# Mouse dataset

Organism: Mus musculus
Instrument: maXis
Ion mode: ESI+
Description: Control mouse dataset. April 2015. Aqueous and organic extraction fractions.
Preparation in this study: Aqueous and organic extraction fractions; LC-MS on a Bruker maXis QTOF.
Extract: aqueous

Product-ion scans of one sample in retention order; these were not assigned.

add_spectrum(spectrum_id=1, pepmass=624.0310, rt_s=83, m_z=[477.9875,540.0045,622.0284], i=[5,11,100])

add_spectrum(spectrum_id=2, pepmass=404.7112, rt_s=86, m_z=[110.0700,120.0805,129.1017,130.1060,136.0728,141.1061,173.1279,201.1205,205.1178,252.1049], i=[17,33,25,16,16,15,100,26,16,16])

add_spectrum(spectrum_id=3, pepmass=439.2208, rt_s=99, m_z=[110.0701,129.1004,199.1088,215.1371,221.1033,227.0997,233.1003,267.1066,378.1421,396.1491], i=[74,37,30,100,46,41,30,34,34,53])

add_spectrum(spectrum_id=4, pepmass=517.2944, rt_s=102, m_z=[141.0642,147.0759,169.0967,187.1033,215.1402,226.1454,246.1437,254.1487,255.1499,272.1586], i=[25,39,36,26,22,22,28,100,34,44])

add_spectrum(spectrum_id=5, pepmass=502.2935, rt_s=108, m_z=[129.1020,185.0940,186.0881,200.1358,227.1098,288.1964,302.1643,302.1862,372.2318,502.2946], i=[37,36,31,31,27,28,30,33,33,100])

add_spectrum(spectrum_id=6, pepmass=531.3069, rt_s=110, m_z=[136.0753,147.0749,182.0804,183.1105,218.1165,265.1156,293.1131,298.1421,304.1569,306.1570], i=[100,74,31,28,26,41,23,21,25,21])

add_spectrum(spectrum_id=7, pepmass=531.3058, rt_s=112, m_z=[130.0477,136.0742,147.0777,173.1293,182.0787,187.1056,201.1229,239.1010,265.1198,293.1188], i=[31,100,44,47,55,34,46,49,96,44])

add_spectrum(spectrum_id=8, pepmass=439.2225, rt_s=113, m_z=[110.0712,143.1163,199.1074,215.1378,221.1024,227.1028,235.1140,267.1099,354.1725,356.1442], i=[100,37,33,98,51,28,30,61,29,34])

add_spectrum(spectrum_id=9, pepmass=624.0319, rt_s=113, m_z=[477.9883,540.0034,622.0279], i=[4,11,100])

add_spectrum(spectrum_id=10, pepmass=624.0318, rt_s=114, m_z=[477.9890,540.0045,558.0151,622.0279], i=[5,11,4,100])

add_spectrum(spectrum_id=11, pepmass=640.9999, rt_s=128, m_z=[169.0679,244.0904,312.1832,315.1510,328.1462,334.0890,386.1748,539.9554,582.0183,602.0200], i=[36,41,50,32,40,33,32,31,47,100])

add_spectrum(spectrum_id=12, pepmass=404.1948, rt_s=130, m_z=[110.0700,129.1006,132.0812,136.0772,144.0816,159.0899,173.1234,201.1225,203.0904,245.0899], i=[18,26,28,23,35,100,22,17,17,46])

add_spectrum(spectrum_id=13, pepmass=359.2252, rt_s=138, m_z=[110.0717,129.1010,136.0713,143.1131,156.0745,159.1119,182.1264,183.1113,200.1356,230.1479], i=[44,50,29,26,27,47,100,61,30,26])

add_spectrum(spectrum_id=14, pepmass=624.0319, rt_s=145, m_z=[477.9867,540.0048,622.0285], i=[5,11,100])

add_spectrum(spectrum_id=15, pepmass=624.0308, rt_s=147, m_z=[477.9879,540.0052,622.0286], i=[5,11,100])

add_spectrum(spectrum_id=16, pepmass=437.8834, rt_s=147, m_z=[110.0717,120.0780,129.1008,130.0845,156.0766,183.1455,201.1213,212.1143,240.1363,390.6688], i=[100,28,49,36,28,34,36,28,28,28])

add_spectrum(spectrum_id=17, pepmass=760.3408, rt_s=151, m_z=[125.0702,129.1014,185.0911,213.0853,230.1490,249.1069,298.1760,326.1712,454.2262,760.3410], i=[33,59,94,80,31,37,37,45,35,100])

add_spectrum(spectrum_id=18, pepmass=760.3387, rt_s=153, m_z=[129.1019,185.0920,196.0575,213.0857,230.1490,249.1074,326.1682,377.1985,751.8233,760.3380], i=[60,57,38,64,25,31,53,24,24,100])

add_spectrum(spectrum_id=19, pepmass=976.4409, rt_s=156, m_z=[175.1172,255.1476,272.1684,326.1804,343.2060,344.2056,441.2217,458.2357,959.4285,976.4457], i=[4,8,5,5,18,7,4,6,5,100])

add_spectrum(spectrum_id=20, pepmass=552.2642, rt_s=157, m_z=[110.0693,129.1007,147.1071,155.1150,159.0808,201.1161,240.1333,245.0756,294.1800,552.2617], i=[26,100,32,25,35,26,59,24,53,34])

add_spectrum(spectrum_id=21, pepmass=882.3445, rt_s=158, m_z=[207.1121,227.1029,284.1256,407.1595,476.1961,477.2017,633.2483,690.2723,777.2897,882.3387], i=[20,22,18,31,100,30,17,17,25,68])

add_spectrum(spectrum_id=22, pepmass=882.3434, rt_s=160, m_z=[207.1120,227.1022,284.1237,371.1543,407.1549,476.1974,477.2000,633.2426,777.3065,882.3425], i=[17,24,24,20,18,100,24,17,40,89])

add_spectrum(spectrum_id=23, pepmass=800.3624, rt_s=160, m_z=[129.1004,201.1212,229.1174,301.1492,358.1598,372.1776,487.1971,797.3175,798.4077,800.3708], i=[28,76,61,100,27,26,30,24,31,28])

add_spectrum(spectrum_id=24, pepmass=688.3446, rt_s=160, m_z=[129.1022,147.1153,185.0945,218.1471,227.1071,229.0794,242.1421,245.0761,358.1246,688.3443], i=[24,17,17,17,14,36,14,39,38,100])

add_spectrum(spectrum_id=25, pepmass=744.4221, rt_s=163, m_z=[126.0890,214.1530,242.1471,272.1597,325.1814,343.1951,396.2218,432.2500,726.4036,744.4188], i=[100,57,52,59,53,71,58,44,73,74])

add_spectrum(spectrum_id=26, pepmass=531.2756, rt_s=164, m_z=[143.1208,155.0784,173.1298,197.1275,201.0912,201.1227,215.1374,229.1551,286.1347,324.1663], i=[26,46,33,31,30,26,48,100,25,25])

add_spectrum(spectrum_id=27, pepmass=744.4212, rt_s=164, m_z=[126.0892,214.1530,242.1482,272.1588,313.1878,343.1991,414.2349,432.2455,584.3397,744.4156], i=[100,62,69,67,50,51,61,48,47,85])

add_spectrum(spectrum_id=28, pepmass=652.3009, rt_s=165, m_z=[129.0994,175.1159,183.1483,185.0918,187.0660,213.0863,262.1729,286.1418,326.1687,652.3009], i=[29,28,41,100,31,58,43,28,30,56])

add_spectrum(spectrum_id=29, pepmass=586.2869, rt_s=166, m_z=[110.0708,129.1017,155.0926,186.0890,228.1316,258.1442,266.1244,285.1536,422.2101,586.2858], i=[100,47,98,34,36,55,80,36,49,83])

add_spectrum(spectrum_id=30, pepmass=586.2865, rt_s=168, m_z=[110.0713,129.1009,147.1126,155.0935,186.0882,249.0975,257.1578,266.1224,422.2081,586.2864], i=[100,32,17,54,17,26,21,23,20,20])

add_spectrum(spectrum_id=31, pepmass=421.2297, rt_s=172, m_z=[110.0715,116.0700,120.0814,126.0567,129.1013,136.0738,173.1266,175.1152,213.0853,217.1108], i=[79,52,55,45,100,54,69,43,41,58])

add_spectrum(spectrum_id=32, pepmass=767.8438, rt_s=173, m_z=[126.0906,158.0917,186.0843,200.1012,216.0981,218.1136,257.1639,305.1451,315.1298,374.2041], i=[98,62,96,68,100,67,79,70,63,74])

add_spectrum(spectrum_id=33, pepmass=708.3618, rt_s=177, m_z=[129.1017,187.1415,195.0731,213.0847,215.1401,231.1007,241.0801,298.1428,342.1282,571.8091], i=[77,56,60,43,49,44,49,46,100,50])

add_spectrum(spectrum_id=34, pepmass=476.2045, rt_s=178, m_z=[102.0527,110.0683,129.1017,173.1265,175.1152,197.1326,201.1220,213.0855,219.0287,403.2267], i=[48,60,100,80,84,82,53,53,68,65])

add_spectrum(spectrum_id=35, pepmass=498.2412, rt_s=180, m_z=[110.0711,129.1022,130.0665,136.0741,159.0919,175.1177,187.0740,187.1435,235.1079,249.0966], i=[100,93,58,83,51,73,49,48,51,49])

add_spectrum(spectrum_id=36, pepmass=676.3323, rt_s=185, m_z=[106.0503,129.1029,147.0764,185.0894,187.0675,203.1026,230.1156,231.0966,507.2618,543.2728], i=[45,77,41,58,50,100,42,75,43,42])

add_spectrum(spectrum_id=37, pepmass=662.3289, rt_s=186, m_z=[106.0491,129.1026,212.1074,217.0831,241.0810,266.1474,308.1606,325.1873,343.1983,388.0937], i=[47,100,62,74,50,72,84,60,52,61])

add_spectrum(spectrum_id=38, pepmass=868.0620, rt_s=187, m_z=[129.1002,183.1490,185.0913,213.0869,326.1685,327.1707,454.2278,843.4184,844.4072,868.0640], i=[31,33,62,100,49,26,36,56,47,58])

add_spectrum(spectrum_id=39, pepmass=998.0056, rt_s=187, m_z=[298.1383,315.1983,342.1269,343.1302,360.1389,413.1635,431.1743,782.4183,782.9199,998.0077], i=[34,25,85,24,76,62,52,39,33,100])

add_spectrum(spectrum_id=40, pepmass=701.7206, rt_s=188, m_z=[141.1020,169.0959,213.0870,240.1336,241.0813,259.0920,342.1280,408.2223,413.1659,479.2588], i=[33,77,27,100,32,27,86,26,36,23])

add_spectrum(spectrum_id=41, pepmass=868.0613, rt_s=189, m_z=[147.0752,185.0901,213.0863,216.1032,326.1661,454.2299,455.2359,843.4088,866.3504,868.0718], i=[29,77,100,33,30,38,31,45,31,57])

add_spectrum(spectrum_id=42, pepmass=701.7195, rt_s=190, m_z=[130.0487,141.1016,169.0963,213.0844,240.1326,241.0807,259.0898,342.1285,360.1369,413.1632], i=[28,32,88,36,92,50,42,100,42,63])

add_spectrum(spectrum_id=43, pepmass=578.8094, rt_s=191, m_z=[115.0908,129.1012,136.0748,175.1173,199.1789,213.0859,226.1237,269.1194,542.2584,578.8044], i=[25,41,33,40,25,47,30,30,25,100])

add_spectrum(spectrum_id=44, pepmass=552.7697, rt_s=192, m_z=[110.0698,130.0679,136.0737,147.0759,185.0915,197.1291,215.1367,327.1640,353.1633,361.2180], i=[78,38,48,52,42,44,100,45,40,60])

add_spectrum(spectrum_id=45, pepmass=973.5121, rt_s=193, m_z=[169.0955,240.1333,342.1296,360.1386,413.1647,414.1662,431.1764,758.4291,758.9258,973.5120], i=[45,73,94,43,97,31,85,31,26,100])

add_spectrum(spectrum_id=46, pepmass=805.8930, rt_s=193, m_z=[141.1017,213.0839,259.0927,342.1281,413.1663,431.1723,472.2711,590.8130,640.3630,711.3985], i=[23,21,22,100,34,19,27,32,27,26])

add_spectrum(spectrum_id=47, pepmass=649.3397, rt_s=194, m_z=[129.1013,141.1016,169.0963,195.0757,213.0855,240.1325,241.0807,311.1697,342.1279,413.1645], i=[34,45,100,27,34,89,43,27,99,32])

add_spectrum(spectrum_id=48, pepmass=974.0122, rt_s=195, m_z=[169.0963,240.1341,342.1272,343.1360,360.1375,413.1635,414.1720,431.1775,758.9247,974.0090], i=[33,69,100,34,40,96,34,75,31,65])

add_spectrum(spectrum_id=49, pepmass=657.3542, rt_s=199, m_z=[129.1013,171.1115,199.1049,201.1238,215.1366,217.1174,229.0921,313.1144,314.1682,342.1718], i=[43,44,68,41,100,66,90,55,86,42])

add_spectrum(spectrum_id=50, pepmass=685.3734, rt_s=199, m_z=[155.0793,200.1014,217.1286,314.1420,328.1571,346.2073,396.1871,425.1770,555.2888,622.0284], i=[52,100,45,40,42,42,41,38,38,49])

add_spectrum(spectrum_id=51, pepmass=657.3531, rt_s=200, m_z=[110.0697,129.1011,171.1133,185.0909,199.1068,201.1255,215.1382,217.1188,229.0925,423.1921], i=[100,98,54,52,65,50,80,79,62,50])

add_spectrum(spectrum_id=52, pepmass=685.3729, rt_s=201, m_z=[101.0704,129.0659,200.1032,200.1396,228.1292,243.1097,314.1469,328.1586,442.2024,622.0297], i=[100,66,96,74,61,67,69,82,73,69])

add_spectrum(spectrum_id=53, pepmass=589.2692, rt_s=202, m_z=[129.1006,157.1331,175.1161,185.1277,185.1652,187.1439,201.1246,215.1379,245.1239,272.1706], i=[19,100,12,42,9,13,12,16,10,36])

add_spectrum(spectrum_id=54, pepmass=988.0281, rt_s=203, m_z=[169.0947,240.1323,342.1279,413.1658,414.1717,431.1761,479.2527,772.4482,772.9467,988.0257], i=[25,43,71,89,24,59,23,35,24,100])

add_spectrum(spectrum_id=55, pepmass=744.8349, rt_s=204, m_z=[201.1227,227.0653,228.1318,248.1563,288.1184,316.1108,317.1172,349.2095,387.1505,744.8384], i=[34,41,26,27,27,46,31,26,28,100])

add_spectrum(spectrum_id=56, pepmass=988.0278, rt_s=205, m_z=[240.1323,259.0931,342.1270,360.1386,413.1691,431.1742,652.8825,772.4523,773.4432,988.0289], i=[61,25,90,38,61,58,26,41,29,100])

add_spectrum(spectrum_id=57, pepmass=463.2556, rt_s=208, m_z=[120.0808,129.1016,169.1312,173.1261,175.1178,217.1356,219.1317,230.0772,245.1333,285.0749], i=[28,34,48,40,27,52,46,27,29,100])

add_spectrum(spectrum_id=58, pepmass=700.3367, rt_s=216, m_z=[129.1008,159.1120,187.1065,217.0800,245.0752,268.1612,359.2017,360.2078,431.1769,630.3046], i=[27,100,67,30,35,32,94,44,34,25])

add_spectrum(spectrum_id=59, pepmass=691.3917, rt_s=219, m_z=[129.1014,136.0737,173.1288,175.1155,201.1252,212.1008,242.1846,325.1904,585.3134,691.3926], i=[100,25,25,24,27,24,22,26,25,72])

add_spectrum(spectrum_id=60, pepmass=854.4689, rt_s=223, m_z=[200.1041,442.2038,510.2623,538.2599,555.2867,651.3441,652.3453,668.3700,669.3700,854.4718], i=[24,25,25,37,64,35,29,100,28,39])

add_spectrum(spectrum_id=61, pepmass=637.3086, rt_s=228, m_z=[120.0792,129.1018,136.0746,157.1329,183.1478,185.1276,213.0893,226.1164,240.1285,541.2592], i=[44,100,39,63,53,41,45,50,50,48])

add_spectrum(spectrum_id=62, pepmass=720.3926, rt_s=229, m_z=[101.0709,141.1008,169.0958,226.1174,297.1547,317.1922,325.1877,368.2274,396.2227,720.3948], i=[47,30,37,84,72,23,27,29,59,100])

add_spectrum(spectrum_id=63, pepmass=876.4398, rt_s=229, m_z=[202.0812,273.1217,470.1955,503.2791,583.2859,727.3384,745.3734,858.4293,874.4714,876.4356], i=[20,21,37,23,38,21,21,21,35,100])

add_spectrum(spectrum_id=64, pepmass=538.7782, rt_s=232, m_z=[120.0789,129.1015,136.0765,147.1132,157.1350,213.0855,215.1379,226.1170,240.1326,244.1284], i=[27,100,17,17,17,37,39,34,21,19])

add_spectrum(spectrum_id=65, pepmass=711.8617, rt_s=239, m_z=[126.0550,129.1012,183.1497,185.1655,207.1146,213.1594,229.1530,328.1830,452.2151,540.8137], i=[20,26,33,37,19,23,100,22,21,19])

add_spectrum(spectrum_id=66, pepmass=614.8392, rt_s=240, m_z=[120.0660,120.0812,129.1015,136.0745,169.1322,186.1241,199.1820,215.1385,217.0796,438.2367], i=[75,74,100,97,91,84,75,86,100,67])

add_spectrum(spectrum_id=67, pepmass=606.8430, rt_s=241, m_z=[120.0784,129.1015,136.0744,155.0816,159.0896,173.1256,199.1816,215.1389,455.2594,492.2886], i=[57,76,67,62,79,48,73,60,100,55])

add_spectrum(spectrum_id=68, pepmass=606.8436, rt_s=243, m_z=[102.0509,120.0801,129.1021,130.0863,169.0970,200.1376,201.1218,212.1390,215.1406,598.3512], i=[60,74,71,51,48,100,79,46,57,47])

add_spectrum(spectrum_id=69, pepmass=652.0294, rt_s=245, m_z=[110.0706,129.1017,136.0767,143.1157,175.1179,181.0981,201.1178,244.1638,327.1326,568.3408], i=[56,100,58,69,58,60,91,87,72,66])

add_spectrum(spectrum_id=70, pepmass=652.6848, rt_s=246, m_z=[110.0706,157.0969,171.1100,183.1485,227.1016,231.0984,245.0762,298.1362,337.1483,356.1404], i=[69,64,61,90,100,62,58,65,88,58])

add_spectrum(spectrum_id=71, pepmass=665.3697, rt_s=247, m_z=[129.1007,130.0507,136.0762,187.1437,199.1053,201.1228,215.1391,229.1123,258.1406,346.1630], i=[100,51,84,64,65,97,74,66,72,65])

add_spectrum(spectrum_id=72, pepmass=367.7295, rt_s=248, m_z=[110.0708,157.1329,162.1018,166.0599,181.1076,207.1239,209.1017,235.1179,236.1208,306.1540], i=[39,44,17,34,23,20,24,100,13,19])

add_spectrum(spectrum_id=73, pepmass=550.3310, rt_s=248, m_z=[110.0713,127.0815,129.1011,136.0760,159.0928,173.1277,185.1254,187.1100,201.1212,213.0904], i=[44,42,100,48,44,42,39,50,45,38])

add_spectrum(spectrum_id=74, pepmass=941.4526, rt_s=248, m_z=[183.1474,201.1219,211.1431,342.1262,374.2099,503.2439,531.2144,741.3430,742.3486,941.4578], i=[24,24,55,20,36,34,23,100,26,41])

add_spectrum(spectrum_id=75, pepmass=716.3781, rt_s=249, m_z=[120.0798,187.1448,215.1390,228.1328,263.0857,328.1886,341.2161,358.1538,426.3056,716.3801], i=[63,92,75,73,82,100,69,68,72,89])

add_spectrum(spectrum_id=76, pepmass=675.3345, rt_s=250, m_z=[120.0789,129.1017,136.0760,171.1119,213.0858,215.1355,217.0815,228.1323,341.1815,675.3384], i=[33,100,39,26,30,29,31,34,27,27])

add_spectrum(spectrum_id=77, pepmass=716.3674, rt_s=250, m_z=[120.0810,129.1037,136.0762,171.1156,185.1633,187.1414,201.1218,205.0991,215.1360,229.1212], i=[76,86,60,60,59,100,67,59,74,72])

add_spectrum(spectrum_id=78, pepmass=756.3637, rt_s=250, m_z=[110.0719,136.0744,159.0917,183.1487,187.1062,197.1310,229.1129,244.1315,329.1452,756.3582], i=[82,93,74,82,94,77,72,92,77,100])

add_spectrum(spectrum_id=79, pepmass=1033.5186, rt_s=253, m_z=[397.2050,415.2159,435.1895,436.1909,486.2530,506.2285,528.2984,581.3295,599.3374,1033.5226], i=[24,31,100,21,33,36,33,22,57,40])

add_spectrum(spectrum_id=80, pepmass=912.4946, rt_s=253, m_z=[252.1324,287.1357,294.1764,360.1624,526.2913,680.3607,681.3728,758.3884,793.4377,912.4955], i=[23,26,32,21,20,41,23,20,48,100])

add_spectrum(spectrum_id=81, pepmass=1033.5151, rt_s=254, m_z=[415.2181,435.1898,436.1929,486.2505,506.2221,528.2994,581.3304,599.3342,600.3381,1033.5114], i=[33,72,26,47,41,29,24,100,28,48])

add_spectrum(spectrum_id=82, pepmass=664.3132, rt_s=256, m_z=[186.1217,189.0700,214.1174,228.1324,285.1547,302.1501,371.1754,416.1942,515.2627,622.0191], i=[100,59,45,33,67,48,38,51,43,36])

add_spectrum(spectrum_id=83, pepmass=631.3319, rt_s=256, m_z=[120.0788,129.1020,136.0750,155.0808,169.0941,197.1309,201.1221,215.1398,226.1172,240.0970], i=[100,63,58,60,49,56,49,52,66,59])

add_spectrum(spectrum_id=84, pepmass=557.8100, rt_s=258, m_z=[110.0703,129.1018,172.1148,173.0914,201.0849,217.1366,227.1032,245.1300,260.1947,486.2864], i=[18,22,39,20,20,100,21,21,19,43])

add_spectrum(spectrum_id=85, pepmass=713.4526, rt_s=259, m_z=[147.0775,199.1797,200.1371,227.1743,242.1494,246.1437,341.2202,355.2329,468.3151,567.3873], i=[41,59,38,100,85,53,43,41,43,42])

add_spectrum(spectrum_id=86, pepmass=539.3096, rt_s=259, m_z=[110.0706,129.1026,130.0849,136.0744,147.1129,175.1180,226.1195,227.1023,263.1338,313.1562], i=[46,100,36,42,51,50,73,41,51,40])

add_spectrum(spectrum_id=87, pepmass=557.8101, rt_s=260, m_z=[110.0712,120.0800,129.1015,156.0747,172.1136,199.1787,217.1354,229.1542,272.1224,486.2946], i=[48,39,48,44,60,48,100,48,54,73])

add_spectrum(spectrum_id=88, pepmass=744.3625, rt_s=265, m_z=[129.1030,186.1233,247.1103,260.0859,283.1765,331.1229,402.1607,515.2441,529.2776,530.2839], i=[42,37,86,54,100,45,66,43,91,27])

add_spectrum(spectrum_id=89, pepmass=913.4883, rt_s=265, m_z=[244.1641,327.1287,440.2104,494.2966,511.2504,529.2592,530.2614,531.2607,803.4375,911.4395], i=[13,32,17,12,10,100,33,11,21,10])

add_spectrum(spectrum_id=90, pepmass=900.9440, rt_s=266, m_z=[187.1076,229.1539,230.1565,242.1110,260.1241,345.2119,346.2079,373.2057,472.2698,900.9452], i=[15,100,23,22,37,32,18,26,16,22])

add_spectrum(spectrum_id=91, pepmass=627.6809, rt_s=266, m_z=[129.1016,141.1006,169.0956,173.1282,199.1084,200.1367,226.1177,297.1527,297.1917,325.1848], i=[64,51,64,53,52,61,98,85,72,100])

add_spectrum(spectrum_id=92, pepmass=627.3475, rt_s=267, m_z=[120.0808,129.1034,173.1280,199.1058,212.1010,226.1186,297.1920,325.1854,438.2671,624.0276], i=[64,70,64,74,67,100,87,95,68,80])

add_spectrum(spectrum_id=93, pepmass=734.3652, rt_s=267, m_z=[136.0749,156.0746,169.1354,200.1430,211.1447,213.0883,327.1280,345.1380,681.3555,682.3539], i=[61,63,44,49,66,56,44,59,100,51])

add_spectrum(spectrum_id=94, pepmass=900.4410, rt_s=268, m_z=[229.1532,242.1117,260.1218,270.1819,295.1314,300.1526,318.1658,345.2133,472.2703,474.2385], i=[100,33,34,29,27,36,98,50,34,32])

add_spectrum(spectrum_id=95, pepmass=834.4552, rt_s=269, m_z=[185.1631,187.1467,227.1008,328.1483,340.1865,441.2393,521.2600,522.2608,832.4594,834.4536], i=[24,20,41,24,33,17,100,35,20,35])

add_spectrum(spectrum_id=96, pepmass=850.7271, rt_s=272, m_z=[120.0807,129.1019,159.0894,229.1557,258.1440,263.1019,298.1638,813.0271,845.0822,850.7281], i=[100,45,20,17,22,22,17,26,20,84])

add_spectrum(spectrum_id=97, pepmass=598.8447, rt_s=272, m_z=[129.1022,136.0745,157.1315,175.1167,185.1267,201.1228,211.1440,242.1485,342.1260,455.2074], i=[54,35,83,38,64,40,37,72,100,47])

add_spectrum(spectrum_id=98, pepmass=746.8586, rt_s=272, m_z=[120.0814,129.1033,185.1618,201.1223,229.1156,247.1104,283.1768,300.1524,371.1915,484.2713], i=[50,37,37,70,75,53,38,81,100,64])

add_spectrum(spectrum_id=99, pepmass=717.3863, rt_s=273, m_z=[120.0805,167.0806,173.1246,175.1182,197.1320,229.1168,263.1383,270.1766,272.1588,299.1724], i=[76,72,49,49,65,61,52,59,100,100])

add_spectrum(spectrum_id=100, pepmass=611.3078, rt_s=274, m_z=[120.0805,129.1017,130.0846,136.0750,147.1108,159.0900,173.1287,183.1470,201.1222,260.1938], i=[34,48,16,39,17,13,100,14,24,21])
